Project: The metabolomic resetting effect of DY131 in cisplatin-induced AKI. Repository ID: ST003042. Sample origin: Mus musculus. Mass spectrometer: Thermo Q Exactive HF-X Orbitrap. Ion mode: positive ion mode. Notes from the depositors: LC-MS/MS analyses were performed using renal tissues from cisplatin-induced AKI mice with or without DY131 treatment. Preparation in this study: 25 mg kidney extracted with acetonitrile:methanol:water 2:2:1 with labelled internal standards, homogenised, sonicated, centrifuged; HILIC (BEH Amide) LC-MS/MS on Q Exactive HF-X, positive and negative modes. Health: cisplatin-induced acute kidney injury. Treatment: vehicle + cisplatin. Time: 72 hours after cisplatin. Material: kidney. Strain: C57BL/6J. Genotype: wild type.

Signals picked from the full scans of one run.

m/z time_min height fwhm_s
133.1 0.37 9.6e5 3
369.3 0.43 5.9e5 4
223.1 0.43 5.4e5 5
134.1 0.48 2.8e7 4
175.1 0.48 1.2e6 4
132.0 0.48 8.0e5 4
106.1 0.48 5.2e5 4
145.0 0.49 1.0e6 10
147.0 0.49 4.4e5 10
610.2 0.51 5.7e5 3
663.4 0.52 2.1e6 3
682.5 0.52 2.0e6 4
385.3 0.52 1.2e6 5
730.5 0.52 1.1e6 4
684.6 0.52 8.9e5 5
536.2 0.52 7.8e5 4
658.5 0.52 6.4e5 5
337.3 0.54 1.5e6 5
429.4 0.54 8.7e5 4
430.4 0.54 8.5e5 4
446.4 0.54 7.8e5 3
313.3 0.54 6.9e5 8
634.6 0.55 5.2e5 5
520.5 0.57 7.1e6 3
538.5 0.57 4.4e6 3
628.6 0.57 3.1e6 4
376.3 0.57 3.1e6 5
646.6 0.57 3.1e6 4
282.3 0.57 2.3e6 3
262.2 0.57 1.3e6 3
485.3 0.57 1.3e6 3
602.6 0.57 1.3e6 4
630.6 0.57 1.3e6 4
648.6 0.57 1.2e6 4
621.6 0.57 5.3e5 4
644.6 0.57 5.3e5 4
626.6 0.57 4.8e5 4
256.3 0.57 4.3e5 4
518.5 0.58 9.8e6 3
536.5 0.58 5.7e6 3
144.1 0.58 4.6e6 5
264.3 0.58 7.8e5 3
438.4 0.58 6.6e5 3
296.3 0.60 3.5e6 4
280.3 0.60 1.6e6 4
279.2 0.60 6.6e5 5
270.2 0.60 6.0e5 3
386.3 0.61 7.8e6 5
146.1 0.61 6.0e6 3
180.1 0.61 2.9e6 5
838.6 0.61 1.5e6 4
120.1 0.61 1.5e6 4
86.1 0.61 8.6e5 3
868.5 0.61 6.8e5 5
860.6 0.61 5.8e5 4
118.1 0.61 5.7e5 3
228.2 0.61 5.7e5 3
91.1 0.61 5.2e5 5
363.3 0.61 5.2e5 4
198.1 0.61 4.4e5 3
339.3 0.63 9.2e6 3
288.3 0.63 7.7e6 4
577.5 0.63 5.1e6 3
338.3 0.63 4.5e6 4
316.3 0.63 3.1e6 3
132.1 0.63 1.7e6 4
603.5 0.63 1.1e6 4
155.1 0.63 1.0e6 3
208.2 0.63 8.7e5 5
601.5 0.63 5.8e5 5
311.3 0.63 5.7e5 3
335.3 0.63 5.3e5 4
245.2 0.63 4.9e5 3
792.6 0.64 5.8e7 4
818.6 0.64 1.7e7 4
834.6 0.64 9.9e6 4
832.6 0.64 7.6e6 4
830.6 0.64 6.5e6 4
816.6 0.64 6.3e6 4
790.6 0.64 4.7e6 5
102.1 0.64 1.1e6 4
858.6 0.64 4.3e5 4
806.6 0.66 5.5e7 4
810.6 0.66 1.6e7 4
768.6 0.66 6.0e6 4
766.6 0.66 4.3e6 5
780.5 0.66 1.8e6 9
804.5 0.66 1.6e6 5
774.5 0.66 1.3e6 6
750.5 0.66 1.3e6 5
764.5 0.66 1.1e6 8
748.5 0.66 1.0e6 6
778.6 0.66 1.0e6 4
184.1 0.66 9.8e5 7
772.5 0.66 7.2e5 4
776.6 0.66 6.2e5 6
782.6 0.67 3.0e7 6
784.6 0.67 1.3e7 9
786.6 0.67 8.6e6 9
724.5 0.67 1.2e6 8
744.6 0.67 1.1e6 10
111.1 0.67 4.7e5 6
385.3 0.76 1.5e6 5
337.3 0.79 4.0e6 5
339.3 0.79 1.8e6 5
122.1 0.81 2.0e6 15
199.1 0.81 8.6e5 4
104.1 0.82 1.8e6 5
134.1 0.85 1.5e6 4
90.1 0.87 1.5e6 5
175.1 0.87 6.8e5 5
108.1 0.94 1.3e7 13
125.1 0.94 3.2e6 13
87.1 0.94 6.9e5 21
295.1 0.94 5.6e5 6
316.3 0.96 9.9e5 4
288.3 0.99 2.9e6 5
134.1 1.00 5.8e6 5
119.1 1.00 1.8e6 5
96.0 1.00 5.6e5 5
123.1 1.02 4.1e8 5
164.1 1.02 3.0e6 5
732.6 1.02 1.1e6 15
756.6 1.02 1.1e6 15
274.3 1.02 9.8e5 4
80.0 1.02 8.2e5 5
127.1 1.02 6.2e5 5
758.6 1.03 2.0e7 17
120.1 1.03 1.4e6 5
854.6 1.03 1.1e6 9
816.6 1.05 2.9e6 11
577.5 1.05 1.2e6 5
246.2 1.05 6.5e5 12
818.6 1.06 7.3e6 12
734.6 1.06 2.7e6 17
130.1 1.06 1.2e6 4
733.6 1.06 5.4e5 14
101.1 1.06 4.5e5 49
834.6 1.08 4.8e6 34
832.6 1.08 3.2e6 35
790.6 1.08 1.9e6 34
774.5 1.08 1.1e6 34
745.6 1.08 5.1e5 18
792.6 1.09 2.1e7 48
810.6 1.09 5.6e6 61
830.6 1.11 2.5e6 41
776.6 1.11 4.6e5 54
772.5 1.11 4.3e5 40
86.1 1.15 4.6e5 5
804.5 1.17 5.4e5 9
806.6 1.23 2.0e7 59
812.6 1.23 1.0e6 80
112.1 1.23 7.6e5 42
97.0 1.23 6.6e5 27
87.1 1.23 5.9e5 6
748.5 1.24 8.1e5 53
110.1 1.29 1.1e6 41
111.1 1.30 1.5e7 42
147.1 1.35 1.1e6 7
780.5 1.35 7.4e5 23
725.5 1.35 5.4e5 70
770.6 1.35 4.9e5 72
127.1 1.36 5.4e5 8
282.3 1.39 3.8e6 5
300.3 1.41 2.7e6 5
153.1 1.42 1.2e7 7
177.1 1.42 1.8e6 7
97.0 1.44 5.2e5 14
280.3 1.45 2.3e6 5
74.1 1.45 5.9e5 5
161.1 1.51 6.9e5 8
250.1 1.53 2.6e6 8
750.5 1.53 9.7e5 63
298.1 1.57 3.5e6 10
136.1 1.57 1.3e6 19
128.1 1.64 1.0e7 5
151.1 1.64 1.4e6 7
87.1 1.71 6.8e5 19
86.1 1.76 4.6e5 13
101.1 1.77 4.6e5 64
84.1 1.88 4.6e5 24
246.2 1.91 7.3e5 17
780.5 1.92 7.8e5 49
84.1 1.94 4.9e5 21
764.5 1.97 8.8e5 46
113.1 2.01 1.2e6 7
244.3 2.13 4.5e5 4
758.6 2.18 2.5e7 40
740.5 2.18 1.7e6 46
788.6 2.18 1.5e6 72
756.6 2.18 1.4e6 48
744.6 2.18 1.3e6 43
762.6 2.18 1.1e6 25
757.6 2.24 7.0e5 15
746.6 2.24 5.1e5 41
760.6 2.25 9.6e6 38
139.0 2.25 5.7e5 8
789.6 2.25 5.0e5 25
147.0 2.33 4.8e5 28
732.6 2.35 1.6e6 37
742.5 2.35 7.7e5 43
733.6 2.42 7.1e5 39
734.6 2.44 6.4e6 27
716.5 2.44 4.8e5 29
730.5 2.44 4.4e5 34
235.1 2.48 7.7e5 9
150.1 2.48 4.5e5 6
87.1 2.53 7.3e5 39
128.1 2.54 1.3e6 42
97.0 2.54 5.7e5 57
104.1 2.54 5.3e5 5
181.0 2.56 8.4e5 23
204.1 2.59 8.5e5 13
191.1 2.59 6.4e5 6
154.1 2.60 3.5e6 8
114.1 2.60 8.7e5 16
151.1 2.60 8.4e5 7
95.1 2.60 4.8e5 7
170.1 2.62 4.9e5 8
878.6 2.65 1.3e6 5
816.6 2.66 8.9e6 8
854.6 2.68 3.9e6 5
814.6 2.68 2.4e6 4
318.3 2.68 6.5e5 4
774.5 2.69 5.1e6 6
776.6 2.69 2.1e6 6
790.6 2.71 4.8e6 10
750.5 2.71 3.9e6 7
752.6 2.71 2.3e6 7
772.5 2.71 2.3e6 8
818.6 2.72 2.5e7 5
748.5 2.72 4.0e6 6
834.6 2.74 1.6e7 5
832.6 2.74 1.1e7 5
830.6 2.74 9.3e6 6
792.6 2.75 8.8e7 5
810.6 2.75 2.9e7 5
724.5 2.75 6.0e6 7
806.6 2.77 9.1e7 5
804.5 2.77 2.9e6 4
778.6 2.77 1.5e6 6
782.6 2.80 7.4e7 6
726.5 2.80 1.2e6 8
625.5 2.80 7.2e5 5
768.6 2.81 1.4e7 6
766.5 2.81 1.0e7 5
780.5 2.81 4.5e6 8
813.6 2.81 1.5e6 5
627.5 2.81 8.6e5 5
784.6 2.83 6.1e7 4
786.6 2.83 5.1e7 5
764.5 2.83 4.5e6 5
740.5 2.84 8.2e6 5
754.5 2.84 9.2e5 7
599.5 2.84 7.9e5 6
760.6 2.86 6.3e7 4
756.6 2.86 8.0e6 5
744.6 2.86 7.7e6 5
746.6 2.86 2.9e6 5
184.1 2.86 2.0e6 12
772.6 2.86 2.0e6 5
758.6 2.87 1.6e8 4
702.5 2.87 4.9e5 9
601.5 2.87 4.4e5 5
732.6 2.89 1.1e7 5
742.5 2.89 4.5e6 4
734.6 2.90 4.6e7 5
730.5 2.90 2.9e6 5
716.5 2.92 4.3e6 5
718.5 2.92 1.4e6 6
720.6 2.92 1.4e6 5
575.5 2.92 4.7e5 4
706.5 2.93 3.0e6 5
764.6 2.93 7.2e5 5
122.1 2.93 6.9e5 15
257.1 2.95 5.8e5 6
222.1 2.96 9.1e5 8
181.0 2.98 2.4e6 11
108.1 2.98 1.2e6 13
165.1 2.98 6.6e5 10
111.1 2.99 5.2e6 10
154.1 3.01 5.9e5 4
336.1 3.04 2.7e6 4
866.6 3.04 1.1e6 5
352.2 3.04 5.2e5 4
178.1 3.05 3.3e6 8
137.0 3.07 4.5e8 6
273.1 3.07 5.2e6 6
175.0 3.07 1.1e6 5
114.1 3.08 3.5e8 6
250.1 3.08 1.9e7 6
227.1 3.08 1.6e7 5
159.0 3.08 2.7e6 5
110.0 3.08 9.4e5 6
114.4 3.08 8.2e5 9
113.7 3.08 7.7e5 6
155.1 3.08 6.4e5 5
119.0 3.10 7.7e5 7
268.1 3.11 1.5e8 7
136.1 3.11 4.2e7 9
404.1 3.11 2.0e6 5
717.1 3.12 8.9e5 9
713.1 3.14 1.7e6 8
715.1 3.14 1.5e6 8
709.1 3.14 9.4e5 8
168.0 3.14 8.2e5 5
711.1 3.15 1.4e6 9
126.0 3.15 9.9e5 5
102.1 3.15 4.7e5 38
338.0 3.17 4.8e5 6
176.0 3.22 4.5e5 5
198.0 3.23 8.1e5 10
84.1 3.23 4.7e5 43
331.2 3.25 2.0e6 5
482.4 3.28 4.4e5 4
480.4 3.29 4.4e5 4
222.1 3.31 1.6e6 11
472.3 3.31 5.3e5 4
248.1 3.31 4.8e5 5
701.6 3.32 4.6e6 7
128.1 3.32 4.2e6 8
454.4 3.32 2.5e6 5
226.1 3.32 2.3e6 6
112.1 3.32 1.6e6 6
181.0 3.34 4.2e6 22
448.3 3.34 3.3e6 4
165.1 3.34 1.2e6 22
452.4 3.34 1.0e6 4
428.4 3.35 9.3e6 4
426.4 3.37 1.1e7 5
317.2 3.37 4.6e5 6
811.7 3.38 6.2e6 5
813.7 3.38 5.8e6 5
424.3 3.38 4.7e6 4
414.4 3.38 7.3e5 4
145.0 3.38 6.6e5 35
799.7 3.38 5.3e5 5
785.6 3.40 2.5e6 4
809.7 3.40 8.0e5 5
162.1 3.40 5.4e5 6
198.1 3.40 4.7e5 4
400.3 3.41 1.4e7 4
159.1 3.41 6.6e6 4
257.0 3.41 3.8e6 4
249.1 3.41 7.7e5 4
116.0 3.41 6.8e5 4
336.1 3.41 6.6e5 4
198.5 3.41 5.2e5 4
257.5 3.41 4.8e5 4
324.1 3.41 4.4e5 7
166.1 3.43 1.1e7 4
164.1 3.43 2.1e6 4
398.3 3.43 1.7e6 5
122.1 3.43 7.5e5 16
757.6 3.43 7.0e5 4
759.6 3.43 6.7e5 4
212.1 3.43 4.6e5 4
450.3 3.44 5.8e5 4
190.0 3.46 6.3e6 4
731.6 3.46 1.4e6 4
729.6 3.46 1.0e6 4
396.3 3.46 7.7e5 4
196.1 3.46 4.3e5 5
372.3 3.47 2.8e6 5
703.6 3.49 5.8e7 4
701.6 3.49 2.1e7 5
184.1 3.49 3.8e6 5
370.3 3.49 1.0e6 5
725.6 3.49 6.8e5 5
689.6 3.50 1.5e6 4
142.0 3.52 1.9e6 4
675.5 3.52 5.2e5 4
124.0 3.52 4.5e5 4
860.6 3.52 4.5e5 5
568.3 3.53 7.0e6 5
206.0 3.53 3.8e6 5
544.3 3.53 3.4e6 4
286.0 3.53 5.6e5 4
506.4 3.55 1.1e6 5
545.3 3.56 2.3e6 5
344.3 3.56 5.8e5 4
440.4 3.56 4.7e5 4
522.4 3.58 1.1e7 5
520.3 3.58 9.0e6 3
128.1 3.58 4.2e6 7
480.3 3.58 2.2e6 4
651.5 3.58 8.8e5 5
504.3 3.58 5.3e5 4
627.5 3.59 1.0e7 4
904.6 3.59 3.6e6 4
625.5 3.59 1.8e6 4
887.6 3.59 1.8e6 4
902.6 3.59 7.1e5 4
520.3 3.61 2.5e7 3
496.3 3.61 1.5e7 3
623.5 3.61 8.5e5 4
466.3 3.61 7.0e5 5
464.3 3.62 2.2e6 4
100.1 3.62 1.5e6 5
599.5 3.62 1.5e6 4
